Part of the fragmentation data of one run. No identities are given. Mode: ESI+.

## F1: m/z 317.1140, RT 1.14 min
317.115 [100.0]
256.966 [80.9]
299.259 [7.4]
98.975 [7.4]
281.260 [7.2]
282.256 [4.8]
214.959 [4.5]
257.017 [4.4]
196.944 [3.4]
257.966 [3.0]
230.244 [2.8]
282.235 [2.6]

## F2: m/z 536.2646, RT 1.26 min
519.245 [100.0]
536.258 [91.9]
519.222 [36.1]
105.070 [31.2]
279.123 [30.4]
399.184 [29.4]
133.065 [24.2]
519.309 [20.2]
476.844 [17.0]
519.146 [15.2]
281.042 [11.2]
415.947 [9.0]
413.151 [9.0]
129.058 [6.3]

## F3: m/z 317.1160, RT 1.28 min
317.117 [100.0]
256.962 [48.1]
256.264 [10.1]
98.974 [5.8]
274.976 [5.1]
230.246 [4.2]
214.954 [4.1]
300.267 [4.0]
300.238 [3.4]
59.062 [3.1]
282.260 [3.1]
88.114 [2.5]
210.987 [2.0]
299.246 [2.0]
128.952 [1.7]
300.162 [1.6]
300.189 [1.6]
272.958 [1.5]
258.111 [1.5]
257.264 [1.5]

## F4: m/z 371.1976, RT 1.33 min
59.063 [100.0]
371.198 [76.4]
355.073 [60.9]
268.975 [33.0]
266.997 [25.9]
129.054 [23.1]
241.187 [11.6]
354.371 [11.0]
73.049 [9.6]
259.192 [9.4]
250.959 [9.1]
281.052 [8.7]
111.041 [7.6]
248.994 [7.3]
166.957 [7.2]
250.976 [5.9]
326.880 [5.8]
310.894 [5.6]
268.260 [4.6]
147.060 [4.5]
354.348 [3.5]

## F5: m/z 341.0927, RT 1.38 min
341.096 [100.0]
228.091 [7.4]
152.065 [6.7]
165.068 [5.8]
229.040 [5.7]
214.945 [4.1]
181.077 [3.9]
258.981 [3.7]
59.062 [2.8]
254.938 [2.6]
209.079 [2.3]
281.179 [2.2]
251.047 [2.1]
324.199 [1.8]
175.011 [1.7]
301.142 [1.7]
158.993 [1.6]
280.927 [1.6]
265.073 [1.6]
236.904 [1.5]
296.960 [1.1]
291.187 [1.1]

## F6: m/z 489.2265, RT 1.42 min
489.230 [100.0]
105.073 [25.5]
369.178 [9.9]
249.120 [9.6]
383.152 [6.9]
119.049 [6.3]
429.041 [2.9]
293.102 [2.4]
81.035 [2.3]
229.083 [2.1]
487.696 [2.1]
211.094 [2.0]
369.152 [1.8]
111.042 [1.0]

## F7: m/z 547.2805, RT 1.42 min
547.279 [100.0]
530.379 [11.5]
59.061 [9.9]
530.262 [3.3]
292.234 [2.2]
403.220 [1.7]
133.085 [1.5]
404.234 [1.4]
545.570 [0.9]
291.230 [0.9]
177.110 [0.8]
486.915 [0.6]
248.202 [0.5]
408.188 [0.5]

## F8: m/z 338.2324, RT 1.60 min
59.062 [100.0]
60.065 [16.4]
60.084 [14.4]
321.199 [4.9]
149.023 [3.5]

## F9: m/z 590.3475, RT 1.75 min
590.350 [100.0]
88.113 [18.6]
532.340 [6.4]
573.395 [5.6]
473.264 [2.8]
532.367 [1.8]
327.292 [1.7]
530.180 [1.6]
291.233 [1.5]
427.312 [1.2]
133.090 [1.0]
503.242 [1.0]
441.315 [1.0]
573.425 [0.9]
447.250 [0.9]
247.204 [0.9]
486.200 [0.8]
177.114 [0.7]
253.134 [0.7]
555.338 [0.6]
528.227 [0.6]
89.059 [0.6]

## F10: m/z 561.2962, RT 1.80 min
561.297 [100.0]
59.063 [11.5]
520.206 [3.4]
460.192 [2.1]
544.385 [1.6]
283.111 [1.5]
542.996 [1.5]
283.224 [1.4]
404.251 [1.0]
532.346 [1.0]
520.182 [1.0]
501.100 [0.9]
498.932 [0.9]
440.815 [0.9]
559.512 [0.8]
460.179 [0.8]
301.132 [0.7]
501.038 [0.6]

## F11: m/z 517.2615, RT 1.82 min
517.259 [100.0]
119.084 [24.0]
397.201 [4.0]
133.065 [3.4]
105.070 [2.8]
263.128 [2.7]
458.289 [2.6]
397.162 [2.6]
239.094 [2.5]
458.311 [2.3]
328.295 [2.3]
383.177 [2.1]
451.221 [2.0]
374.944 [2.0]
435.249 [2.0]
500.358 [2.0]
119.049 [1.9]
383.194 [1.7]
334.299 [1.6]
457.285 [1.5]
500.408 [1.3]
307.114 [1.3]

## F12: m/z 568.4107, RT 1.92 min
510.355 [100.0]
568.409 [14.9]
184.073 [12.6]
492.345 [7.7]

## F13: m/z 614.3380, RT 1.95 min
532.338 [100.0]
614.340 [75.7]
473.266 [38.3]
451.223 [21.6]
554.323 [13.5]
104.107 [5.2]

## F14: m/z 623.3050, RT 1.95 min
623.305 [100.0]
563.278 [24.1]
507.257 [22.6]
492.344 [12.7]
104.106 [6.8]
510.354 [4.6]
448.174 [4.6]
297.011 [4.5]
532.351 [2.1]
448.192 [1.4]
549.313 [1.1]
195.940 [1.0]

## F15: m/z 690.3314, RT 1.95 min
630.308 [100.0]
527.210 [21.7]
690.326 [11.9]
532.331 [4.4]
262.081 [4.0]

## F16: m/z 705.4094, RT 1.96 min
705.413 [100.0]
645.290 [40.5]
532.334 [13.2]
533.351 [8.0]
533.332 [3.5]
104.107 [3.1]
59.062 [2.9]
511.362 [2.8]
586.215 [2.1]
646.268 [1.6]
602.205 [1.5]
533.372 [1.4]

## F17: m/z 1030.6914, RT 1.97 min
1030.693 [100.0]
1019.706 [16.5]
510.357 [3.5]
532.336 [2.5]
1027.388 [0.9]
1020.738 [0.7]
1020.705 [0.6]

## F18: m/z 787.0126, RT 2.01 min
532.338 [100.0]
787.014 [29.9]
473.264 [18.6]

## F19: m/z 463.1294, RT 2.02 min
281.052 [100.0]
223.065 [67.5]
297.084 [49.3]
371.104 [48.1]
207.031 [39.4]
355.067 [29.7]
445.122 [22.4]
267.000 [18.4]
446.124 [15.0]
149.044 [13.5]
429.085 [9.4]
265.017 [9.3]
341.025 [8.2]
430.086 [7.3]
301.149 [7.2]
167.055 [7.0]
241.076 [5.6]
73.048 [5.0]
248.981 [4.3]
191.002 [3.1]

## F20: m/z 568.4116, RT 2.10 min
510.356 [100.0]
568.408 [20.9]
184.073 [10.7]
492.345 [5.7]

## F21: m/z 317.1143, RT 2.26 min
317.116 [100.0]
256.964 [31.5]
59.063 [2.3]
98.975 [2.1]
214.954 [1.8]
282.260 [1.7]
300.230 [1.6]
128.952 [1.2]
274.978 [1.1]
88.113 [1.0]

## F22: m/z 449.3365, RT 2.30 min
449.337 [100.0]
59.062 [44.2]
344.947 [5.9]
388.926 [2.8]
389.251 [2.1]
293.010 [1.8]
171.158 [1.5]

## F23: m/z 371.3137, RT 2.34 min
59.062 [100.0]
268.977 [23.4]
129.052 [19.8]
166.949 [10.8]
354.375 [10.7]
88.110 [10.1]
259.190 [9.7]
354.341 [8.9]
111.048 [7.0]
147.062 [5.4]
353.297 [5.4]
285.161 [4.8]
354.214 [4.8]
268.271 [4.1]
241.186 [3.9]
266.995 [3.6]
355.088 [3.6]

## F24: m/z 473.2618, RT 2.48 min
473.263 [100.0]
59.062 [13.7]
301.140 [7.4]
413.263 [5.8]
455.329 [4.7]
88.113 [4.1]
413.025 [3.4]
428.930 [2.7]
412.904 [2.6]
454.916 [2.6]
429.019 [2.3]
414.264 [2.3]
195.093 [2.1]
195.190 [1.5]
429.001 [1.5]
414.289 [1.5]
413.284 [1.5]
411.013 [1.5]
256.967 [1.5]
256.956 [1.5]
177.121 [1.5]
391.001 [1.5]

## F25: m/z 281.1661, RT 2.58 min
151.028 [100.0]
150.026 [83.3]
149.023 [54.5]
281.165 [29.4]
207.091 [16.7]
206.089 [8.7]
122.031 [3.7]
121.029 [3.6]

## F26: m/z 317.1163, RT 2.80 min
317.116 [100.0]
256.965 [28.8]
196.947 [3.1]
59.063 [2.9]
98.978 [2.9]
258.253 [2.8]
214.950 [2.6]
257.970 [2.5]
88.113 [2.2]
282.256 [1.7]
300.262 [1.7]
300.213 [1.6]
274.977 [1.5]
299.015 [1.4]
216.950 [1.3]
196.917 [1.3]
298.994 [1.1]
210.994 [1.0]
300.191 [0.9]

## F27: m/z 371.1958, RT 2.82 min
371.200 [100.0]
59.063 [79.3]
268.980 [25.5]
129.056 [15.5]
166.956 [10.5]
241.183 [9.9]
268.262 [8.9]
128.955 [7.2]
354.344 [7.1]
355.071 [6.9]
355.223 [6.9]
147.066 [6.6]
259.195 [6.1]
111.043 [6.0]
326.954 [5.9]
353.257 [5.8]
356.227 [5.6]
266.986 [5.5]
353.302 [5.3]
88.113 [4.8]
244.975 [4.2]
354.304 [3.8]

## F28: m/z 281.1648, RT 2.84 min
151.028 [100.0]
150.026 [80.6]
149.023 [53.2]
281.165 [29.8]
207.092 [17.9]
206.090 [8.9]
205.084 [4.4]
121.028 [3.5]
122.032 [3.1]

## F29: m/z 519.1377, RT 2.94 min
281.052 [100.0]
519.140 [95.4]
382.308 [35.8]
503.105 [23.7]
475.376 [21.0]
350.892 [19.8]
159.065 [17.6]
301.144 [15.0]
147.065 [12.8]
414.899 [11.8]
503.123 [10.8]
442.336 [10.1]
415.049 [8.8]
221.081 [8.6]
459.217 [8.3]
415.031 [7.8]
413.278 [7.8]
398.981 [7.7]
160.065 [7.3]
326.976 [7.0]
458.874 [6.2]
458.986 [6.2]

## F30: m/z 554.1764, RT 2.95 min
371.102 [100.0]
355.071 [68.9]
554.180 [28.8]
223.063 [24.6]
281.052 [19.5]
266.999 [15.7]
537.153 [10.6]
207.032 [7.7]
297.083 [5.7]
519.141 [5.3]
341.018 [3.1]

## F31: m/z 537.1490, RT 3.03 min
371.102 [100.0]
355.071 [70.8]
281.052 [18.6]
267.000 [18.5]
223.063 [15.5]
282.058 [9.3]
504.111 [8.3]
519.155 [7.5]
520.137 [6.6]
297.077 [3.2]
207.030 [3.0]

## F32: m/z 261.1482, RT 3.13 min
98.976 [100.0]
160.036 [31.2]
159.033 [30.3]
140.002 [28.1]
158.997 [27.8]
99.979 [24.3]
141.009 [16.5]
201.064 [15.6]
200.062 [13.9]
159.998 [13.9]
208.166 [11.3]
220.064 [11.2]
226.179 [10.5]
220.095 [9.5]
201.020 [9.0]
59.066 [7.1]
160.005 [5.9]
142.038 [4.8]
142.085 [4.8]
244.125 [4.5]
244.153 [4.5]
201.132 [4.1]

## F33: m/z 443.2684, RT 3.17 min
443.268 [100.0]
309.212 [90.2]
383.248 [12.1]
327.224 [3.7]

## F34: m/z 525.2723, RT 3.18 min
465.250 [100.0]
525.274 [34.9]
391.213 [20.0]
213.001 [4.1]
405.228 [3.0]

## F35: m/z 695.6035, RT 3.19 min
351.309 [100.0]
695.603 [38.3]
580.542 [28.9]

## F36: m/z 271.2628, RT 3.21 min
271.266 [100.0]
253.215 [31.2]
187.143 [14.1]
254.152 [13.6]
235.210 [8.3]
81.068 [5.6]
67.057 [5.1]
139.110 [4.6]
57.073 [4.1]
253.127 [3.7]
253.183 [3.7]
229.163 [3.5]
187.164 [3.2]
97.102 [3.0]
165.091 [3.0]
127.956 [2.9]
145.098 [2.8]
137.060 [2.7]
123.038 [2.6]
102.092 [2.3]
226.992 [2.3]
95.084 [2.3]

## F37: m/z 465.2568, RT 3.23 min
465.252 [100.0]
391.214 [15.0]
301.136 [9.9]
405.223 [6.4]
213.007 [6.0]
375.232 [4.6]
448.112 [4.4]
301.150 [3.2]
383.254 [2.9]
447.368 [2.9]
186.992 [2.9]
430.266 [2.8]
342.030 [2.6]
430.093 [2.6]
323.226 [2.6]
448.367 [2.6]
405.250 [2.4]
447.260 [2.3]
351.311 [2.0]
212.998 [1.9]
293.189 [1.8]
325.223 [1.7]

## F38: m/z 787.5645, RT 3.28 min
787.557 [100.0]
443.269 [49.9]
727.532 [16.6]
653.524 [14.2]
309.210 [13.9]
397.285 [9.2]
397.336 [8.8]
727.559 [8.3]
727.163 [7.4]
663.206 [5.3]
383.245 [4.7]
635.472 [4.3]
207.999 [3.9]
725.769 [3.7]
725.816 [2.8]
401.251 [2.7]
397.304 [2.0]

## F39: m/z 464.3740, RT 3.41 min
464.375 [100.0]
74.098 [55.6]
429.090 [16.3]
223.064 [13.8]
447.104 [11.3]
341.019 [8.1]
207.033 [7.0]
343.015 [3.0]
431.083 [2.0]

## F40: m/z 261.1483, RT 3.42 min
98.975 [100.0]
99.979 [28.8]
140.003 [25.7]
158.996 [21.4]
220.041 [17.5]
141.008 [13.5]
159.039 [11.8]
160.034 [11.2]
159.025 [11.2]
201.077 [9.1]
179.000 [7.9]
164.958 [7.6]
220.099 [7.3]
201.062 [7.0]
244.132 [6.9]
220.087 [6.6]
202.127 [6.3]
142.034 [5.3]
141.001 [4.7]
100.963 [4.5]
202.104 [4.2]
201.030 [4.2]

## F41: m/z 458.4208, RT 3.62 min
88.113 [100.0]
458.422 [97.9]
398.295 [48.6]
441.321 [46.5]
315.181 [21.0]
423.300 [19.7]
441.272 [15.5]
423.337 [8.3]
153.017 [8.2]
397.284 [5.9]
165.089 [5.7]
171.024 [3.9]
324.214 [3.3]
286.174 [3.1]
59.065 [3.1]
417.283 [3.0]

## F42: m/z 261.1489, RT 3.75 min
98.976 [100.0]
140.002 [36.1]
141.005 [25.1]
159.035 [23.4]
158.996 [22.7]
160.034 [21.1]
99.978 [20.8]
160.000 [18.3]
201.026 [11.0]
201.064 [10.6]
202.115 [10.3]
220.054 [9.5]
200.019 [9.4]
244.157 [7.8]
220.099 [7.4]
226.145 [5.8]
124.122 [5.6]
201.089 [5.5]
200.061 [5.5]
202.921 [4.7]
198.150 [4.7]
226.178 [4.6]

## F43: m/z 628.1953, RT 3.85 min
371.102 [100.0]
355.071 [83.0]
628.196 [80.5]
445.121 [29.7]
223.063 [24.8]
281.052 [16.4]
341.019 [15.3]
266.999 [15.2]
429.090 [14.4]
593.159 [8.2]
297.083 [7.7]
611.171 [6.1]
207.032 [5.0]
241.074 [3.4]

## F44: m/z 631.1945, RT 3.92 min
631.195 [100.0]
374.101 [40.0]
373.100 [34.9]
358.070 [31.7]
372.103 [30.2]
357.070 [27.1]
356.072 [24.5]
448.119 [13.2]
371.102 [12.4]
355.071 [11.5]
596.159 [10.9]
432.090 [9.0]
223.063 [8.1]
447.120 [7.9]
225.062 [7.1]
224.063 [6.4]
614.161 [5.9]
268.997 [5.9]
342.018 [5.5]
343.018 [5.3]
344.017 [5.1]
431.087 [5.0]

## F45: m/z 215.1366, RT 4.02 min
113.951 [100.0]
154.977 [93.2]
173.127 [26.3]
131.961 [20.6]
131.081 [20.0]
173.095 [19.1]
69.962 [11.0]
157.096 [10.5]
71.941 [10.4]
173.987 [9.6]
174.008 [9.6]
123.079 [9.3]
198.126 [8.9]
112.922 [8.7]
154.932 [8.5]
89.036 [8.3]
197.116 [8.3]
155.115 [8.2]
127.091 [7.9]
198.099 [6.4]
170.079 [5.0]
179.068 [4.9]

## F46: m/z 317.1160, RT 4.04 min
317.116 [100.0]
256.964 [19.6]
282.253 [5.0]
128.955 [3.4]
98.976 [2.5]
214.954 [2.1]
264.240 [2.1]
88.113 [2.0]
196.921 [1.9]
261.108 [1.7]
258.245 [1.7]
59.067 [1.6]
257.166 [1.5]
300.218 [1.5]
274.973 [1.4]
168.943 [1.4]
59.062 [1.3]
282.202 [1.2]
257.970 [1.2]
174.083 [1.1]
299.168 [1.1]
210.992 [1.1]

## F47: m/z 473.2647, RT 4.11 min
413.266 [100.0]
473.264 [37.9]
414.273 [14.9]
301.143 [8.4]
415.275 [5.7]
59.064 [5.1]

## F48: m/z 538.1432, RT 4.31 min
223.064 [100.0]
281.051 [79.3]
538.146 [49.4]
521.120 [48.7]
207.032 [37.3]
299.063 [18.8]
297.082 [12.1]
503.108 [9.3]
415.037 [3.2]
225.043 [3.1]

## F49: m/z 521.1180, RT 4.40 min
281.052 [100.0]
223.063 [97.6]
521.112 [43.7]
504.322 [27.4]
207.032 [23.2]
299.060 [16.6]
460.935 [11.2]
297.088 [7.5]
460.861 [7.5]
460.979 [7.5]
334.867 [6.4]
503.110 [5.9]
256.963 [5.6]
102.131 [5.3]
128.953 [4.0]
458.848 [3.7]
458.935 [3.7]
301.138 [3.0]
133.086 [3.0]

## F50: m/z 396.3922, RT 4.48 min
396.396 [100.0]
59.062 [92.2]
338.342 [6.8]
295.195 [4.5]

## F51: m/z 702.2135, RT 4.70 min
702.215 [100.0]
371.102 [54.6]
355.071 [50.1]
445.121 [40.6]
429.089 [38.5]
341.018 [22.4]
223.063 [13.6]
281.051 [13.5]
667.178 [13.4]
297.083 [9.1]
267.000 [7.7]
519.140 [3.3]
315.093 [3.2]
207.032 [2.5]
685.190 [2.5]
651.146 [2.2]
463.129 [1.8]
503.108 [1.7]

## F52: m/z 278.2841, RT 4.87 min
149.023 [100.0]
158.013 [41.4]
205.086 [32.5]
98.976 [14.1]
218.071 [6.1]
261.240 [5.6]
243.124 [4.9]
218.034 [3.8]

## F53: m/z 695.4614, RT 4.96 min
580.539 [100.0]
695.464 [67.6]
71.061 [5.5]

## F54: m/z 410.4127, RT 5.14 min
410.410 [100.0]
393.292 [68.5]
59.062 [43.3]
132.138 [31.6]
150.027 [31.5]
149.023 [28.6]
151.029 [19.6]
352.361 [10.0]
169.038 [5.8]
167.031 [5.1]
280.166 [4.7]
281.174 [4.5]
114.134 [3.8]
375.283 [2.9]
281.160 [2.9]
71.087 [2.5]
168.042 [2.5]
86.098 [2.4]

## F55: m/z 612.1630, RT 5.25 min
281.050 [100.0]
612.165 [86.7]
355.071 [72.9]
297.082 [61.2]
595.140 [28.3]
223.064 [25.0]
207.031 [10.9]
299.063 [10.0]
373.084 [7.6]
266.999 [4.9]
371.103 [4.8]

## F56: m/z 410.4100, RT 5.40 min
410.413 [100.0]
393.291 [43.8]
132.137 [35.8]
59.063 [35.4]
150.024 [34.6]
149.022 [30.1]
151.029 [15.2]
88.113 [5.4]
280.165 [4.8]
168.034 [4.7]
352.356 [4.6]
281.172 [3.7]
281.159 [3.1]
114.135 [3.1]
352.372 [2.9]
393.329 [2.6]
169.048 [2.3]
393.362 [2.2]
113.134 [2.1]
167.036 [2.0]
263.156 [1.8]
392.180 [1.8]

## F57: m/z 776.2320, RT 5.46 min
776.234 [100.0]
371.102 [43.6]
355.071 [37.3]
445.121 [24.9]
429.089 [22.3]
741.196 [19.3]
503.108 [16.3]
281.052 [16.0]
341.019 [14.2]
297.082 [6.6]
519.138 [6.5]
223.063 [6.2]
266.999 [4.8]
389.114 [3.0]
415.036 [2.7]
207.032 [1.6]

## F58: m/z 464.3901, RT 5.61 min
74.098 [100.0]
447.347 [36.9]
149.022 [19.8]
417.313 [7.5]
165.091 [5.3]
194.119 [5.3]
343.022 [4.7]
167.031 [4.6]
341.037 [4.6]
341.016 [4.1]
435.334 [3.9]
149.036 [3.5]
447.424 [3.5]

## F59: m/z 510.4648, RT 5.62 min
510.466 [100.0]
469.333 [23.9]
59.063 [13.3]
493.423 [2.1]
492.332 [2.0]
492.371 [1.9]
119.028 [1.7]
359.206 [1.7]
493.397 [1.6]
184.071 [1.6]
452.416 [1.5]
88.110 [1.5]
423.262 [1.5]
450.309 [1.1]
223.093 [1.1]
215.132 [0.8]
475.467 [0.8]

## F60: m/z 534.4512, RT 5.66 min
534.453 [100.0]
88.112 [62.5]
439.123 [8.3]
517.336 [5.6]
517.235 [4.8]
144.116 [4.0]
517.357 [3.1]
397.047 [3.0]
517.302 [2.7]
475.297 [2.6]
211.136 [2.6]
363.169 [2.4]
457.275 [2.4]
411.096 [2.3]
427.087 [2.2]
475.285 [2.0]

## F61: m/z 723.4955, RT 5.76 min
723.494 [100.0]
551.493 [14.7]
534.521 [6.8]
608.563 [5.7]
540.530 [4.3]
71.061 [3.5]
663.271 [2.3]
705.451 [1.9]
692.737 [1.9]
600.154 [1.7]
540.559 [1.6]
664.528 [1.5]
264.259 [1.2]
706.482 [0.9]
608.584 [0.9]

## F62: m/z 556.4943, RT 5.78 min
556.493 [100.0]
88.113 [32.8]
371.223 [9.6]
521.404 [3.0]
177.117 [2.8]
413.267 [2.2]
315.194 [2.1]
316.178 [1.7]
223.107 [1.6]
539.385 [1.5]
89.061 [1.4]
133.083 [1.3]
269.093 [1.3]
554.655 [1.2]
539.313 [1.2]
496.855 [1.2]
132.138 [1.1]

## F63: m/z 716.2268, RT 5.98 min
716.230 [100.0]
429.090 [34.3]
355.070 [27.7]
371.102 [23.5]
445.124 [21.2]
341.018 [14.8]
667.178 [14.2]
237.078 [9.2]
281.051 [8.6]
681.200 [6.7]
297.084 [5.5]
519.136 [3.5]
223.066 [2.9]
267.002 [2.8]
595.867 [2.4]
356.979 [2.3]
503.103 [2.3]
549.876 [2.3]
438.198 [2.0]
147.066 [1.9]
207.037 [1.7]
445.167 [1.6]

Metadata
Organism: Homo sapiens
Study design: Plasma from bariatric weight loss clinic patients with different glycemic status (normoglycemic, pre-diabetic, diabetic) and with or without neuropathy was profiled by untargeted metabolomics. The design allows comparing glycemic groups and neuropathy status.
Material: lipid standards
Run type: standard
Method: reversed-phase LC-MS positive mode QTOF
Dataset: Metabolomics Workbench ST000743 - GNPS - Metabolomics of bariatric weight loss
